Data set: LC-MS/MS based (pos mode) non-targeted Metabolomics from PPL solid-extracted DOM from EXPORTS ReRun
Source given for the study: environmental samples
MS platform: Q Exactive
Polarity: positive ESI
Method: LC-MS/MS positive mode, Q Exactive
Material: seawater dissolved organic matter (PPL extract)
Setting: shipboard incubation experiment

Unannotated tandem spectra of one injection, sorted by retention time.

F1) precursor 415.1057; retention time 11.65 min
357.146 / 1.000,
217.898 / 0.375,
80.948 / 0.262,
82.946 / 0.111,
303.340 / 0.065,
142.028 / 0.058,
133.101 / 0.056,
408.263 / 0.056,
207.858 / 0.050,
54.027 / 0.049,
74.097 / 0.048,
189.173 / 0.047

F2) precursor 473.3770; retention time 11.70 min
74.097 / 1.000,
357.146 / 0.314,
80.948 / 0.188,
303.342 / 0.123,
57.070 / 0.047,
205.968 / 0.046

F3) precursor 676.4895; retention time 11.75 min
676.490 / 1.000,
230.129 / 0.716,
217.044 / 0.319,
576.436 / 0.238,
216.113 / 0.237,
330.182 / 0.121,
558.422 / 0.115,
74.097 / 0.096,
256.144 / 0.087,
57.071 / 0.065,
205.097 / 0.063,
59.050 / 0.050,
57.034 / 0.047,
303.339 / 0.045,
274.155 / 0.040,
303.308 / 0.039,
163.088 / 0.039,
357.147 / 0.039

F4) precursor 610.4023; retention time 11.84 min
74.097 / 1.000,
282.279 / 0.134,
57.071 / 0.124,
91.058 / 0.108,
355.072 / 0.059,
239.095 / 0.059,
285.010 / 0.050,
59.050 / 0.044,
73.047 / 0.042,
327.078 / 0.039,
299.060 / 0.039,
164.883 / 0.033,
178.939 / 0.032

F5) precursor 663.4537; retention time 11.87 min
495.266 / 1.000,
439.204 / 0.659,
383.140 / 0.569,
327.078 / 0.486,
551.327 / 0.409,
57.071 / 0.300,
607.388 / 0.096,
663.461 / 0.072,
74.097 / 0.063,
80.948 / 0.038,
224.845 / 0.037,
251.047 / 0.035,
129.987 / 0.034,
90.977 / 0.030,
523.835 / 0.026,
66.044 / 0.024

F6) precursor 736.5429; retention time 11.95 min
74.097 / 1.000,
57.071 / 0.141,
495.267 / 0.076,
439.203 / 0.057,
607.383 / 0.044,
551.325 / 0.044,
357.146 / 0.028,
303.335 / 0.026,
383.141 / 0.025,
327.079 / 0.021

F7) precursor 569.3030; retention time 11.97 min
172.115 / 1.000,
116.053 / 0.568,
220.082 / 0.498,
57.071 / 0.480,
254.069 / 0.198,
569.305 / 0.157,
59.991 / 0.147,
156.138 / 0.102,
74.097 / 0.097,
217.097 / 0.090,
222.098 / 0.065,
204.087 / 0.063,
140.143 / 0.063,
146.063 / 0.062,
217.070 / 0.048,
95.086 / 0.039,
552.274 / 0.038,
81.070 / 0.037

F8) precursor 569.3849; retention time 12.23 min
569.384 / 1.000,
219.079 / 0.147,
74.097 / 0.101,
80.948 / 0.032,
303.330 / 0.029,
166.051 / 0.029,
66.891 / 0.023,
76.966 / 0.022

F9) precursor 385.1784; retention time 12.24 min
385.180 / 1.000,
74.097 / 0.213,
100.084 / 0.052

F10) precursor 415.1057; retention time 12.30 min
357.147 / 1.000,
80.948 / 0.282,
82.945 / 0.079,
398.172 / 0.055,
303.327 / 0.053,
90.977 / 0.052,
364.782 / 0.027,
187.797 / 0.025,
405.262 / 0.025,
60.901 / 0.025

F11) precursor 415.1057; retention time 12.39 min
357.147 / 1.000,
80.948 / 0.284,
82.945 / 0.088,
303.323 / 0.031,
398.172 / 0.031,
90.977 / 0.027,
174.802 / 0.024

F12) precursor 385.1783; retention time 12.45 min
385.181 / 1.000,
218.102 / 0.409,
74.097 / 0.177,
226.100 / 0.073,
370.949 / 0.061,
263.987 / 0.053,
135.892 / 0.051,
84.018 / 0.048

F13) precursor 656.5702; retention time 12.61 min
656.570 / 1.000,
375.298 / 0.333,
457.376 / 0.295,
72.950 / 0.037,
72.955 / 0.015,
375.353 / 0.010,
80.948 / 0.010,
164.136 / 0.009

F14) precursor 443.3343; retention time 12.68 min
443.335 / 1.000,
385.179 / 0.217,
218.861 / 0.184,
80.948 / 0.116,
142.822 / 0.042,
292.754 / 0.035

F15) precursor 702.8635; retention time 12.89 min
226.952 / 1.000,
90.977 / 0.665,
158.964 / 0.590,
216.999 / 0.425,
216.973 / 0.112,
303.342 / 0.103,
371.161 / 0.079,
226.977 / 0.074,
226.928 / 0.066,
89.081 / 0.054,
544.129 / 0.050,
80.948 / 0.049

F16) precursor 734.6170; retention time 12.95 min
734.617 / 1.000,
455.360 / 0.674,
581.367 / 0.076,
226.952 / 0.039,
455.430 / 0.038,
90.977 / 0.035,
303.317 / 0.030,
357.147 / 0.026,
89.898 / 0.025,
303.350 / 0.023,
412.804 / 0.023,
220.189 / 0.021,
59.006 / 0.018

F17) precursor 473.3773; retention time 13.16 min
74.097 / 1.000,
357.147 / 0.475,
80.948 / 0.292,
57.070 / 0.108,
139.822 / 0.092,
124.107 / 0.085,
194.144 / 0.082,
68.087 / 0.080,
82.945 / 0.076,
118.856 / 0.075,
433.492 / 0.073

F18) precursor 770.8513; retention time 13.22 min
226.951 / 1.000,
90.977 / 0.735,
210.185 / 0.513,
158.964 / 0.497,
371.162 / 0.160,
227.211 / 0.127,
362.927 / 0.100,
224.054 / 0.086,
129.988 / 0.061,
408.392 / 0.060,
74.097 / 0.054,
613.193 / 0.053

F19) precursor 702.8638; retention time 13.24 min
226.951 / 1.000,
90.977 / 0.681,
158.964 / 0.623,
371.162 / 0.123,
89.060 / 0.059,
80.948 / 0.052,
129.988 / 0.050,
362.923 / 0.047,
443.043 / 0.038,
272.998 / 0.038,
112.081 / 0.037,
68.016 / 0.032

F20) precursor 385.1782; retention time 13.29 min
385.181 / 1.000,
217.030 / 0.579,
80.948 / 0.115,
303.343 / 0.072,
354.738 / 0.060,
337.797 / 0.060,
58.919 / 0.058,
233.174 / 0.056,
59.942 / 0.052

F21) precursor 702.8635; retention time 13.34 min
226.951 / 1.000,
90.977 / 0.774,
158.964 / 0.705,
371.162 / 0.135,
362.925 / 0.067,
74.097 / 0.060,
678.074 / 0.043,
582.432 / 0.039,
267.071 / 0.037,
251.158 / 0.036,
176.036 / 0.036,
63.883 / 0.034

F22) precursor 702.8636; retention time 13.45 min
226.951 / 1.000,
90.977 / 0.671,
158.964 / 0.601,
371.164 / 0.116,
226.927 / 0.067,
362.924 / 0.062,
74.097 / 0.059,
80.949 / 0.049,
526.416 / 0.039,
316.679 / 0.038,
85.897 / 0.036,
536.012 / 0.035,
161.085 / 0.034,
55.954 / 0.034,
334.743 / 0.033

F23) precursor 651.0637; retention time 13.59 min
311.126 / 1.000,
379.114 / 0.203,
142.939 / 0.182,
90.977 / 0.179,
158.964 / 0.109,
447.101 / 0.051,
354.084 / 0.044,
315.902 / 0.043,
74.097 / 0.040,
157.119 / 0.038,
481.094 / 0.037,
528.619 / 0.036,
278.772 / 0.035,
80.948 / 0.035

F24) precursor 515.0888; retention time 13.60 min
311.126 / 1.000,
142.938 / 0.253,
217.840 / 0.220,
90.977 / 0.121,
379.112 / 0.102,
352.150 / 0.059,
303.325 / 0.058,
375.925 / 0.035,
489.575 / 0.031,
114.861 / 0.029,
218.792 / 0.026

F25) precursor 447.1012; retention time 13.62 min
311.126 / 1.000,
142.939 / 0.417,
90.977 / 0.099,
352.151 / 0.040,
409.134 / 0.021,
303.316 / 0.020

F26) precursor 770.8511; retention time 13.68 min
226.951 / 1.000,
158.964 / 0.636,
90.977 / 0.617,
362.924 / 0.141,
371.162 / 0.137,
303.312 / 0.109,
210.185 / 0.078,
303.346 / 0.064,
74.097 / 0.060,
742.476 / 0.059,
164.888 / 0.059,
256.929 / 0.059,
206.798 / 0.059,
88.895 / 0.053,
389.251 / 0.049

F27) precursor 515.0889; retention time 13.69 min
311.126 / 1.000,
142.939 / 0.335,
90.977 / 0.147,
220.881 / 0.118,
220.907 / 0.063,
379.111 / 0.051,
352.150 / 0.049,
249.941 / 0.040

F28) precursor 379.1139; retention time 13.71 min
311.126 / 1.000,
142.939 / 0.561,
218.041 / 0.107,
90.977 / 0.050,
352.152 / 0.043,
303.330 / 0.031,
68.009 / 0.020

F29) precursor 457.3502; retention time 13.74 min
457.353 / 1.000,
74.097 / 0.278,
303.316 / 0.111,
159.031 / 0.057,
206.916 / 0.051,
113.142 / 0.051,
182.142 / 0.047

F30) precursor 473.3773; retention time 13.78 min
74.097 / 1.000,
357.149 / 0.170,
80.948 / 0.089
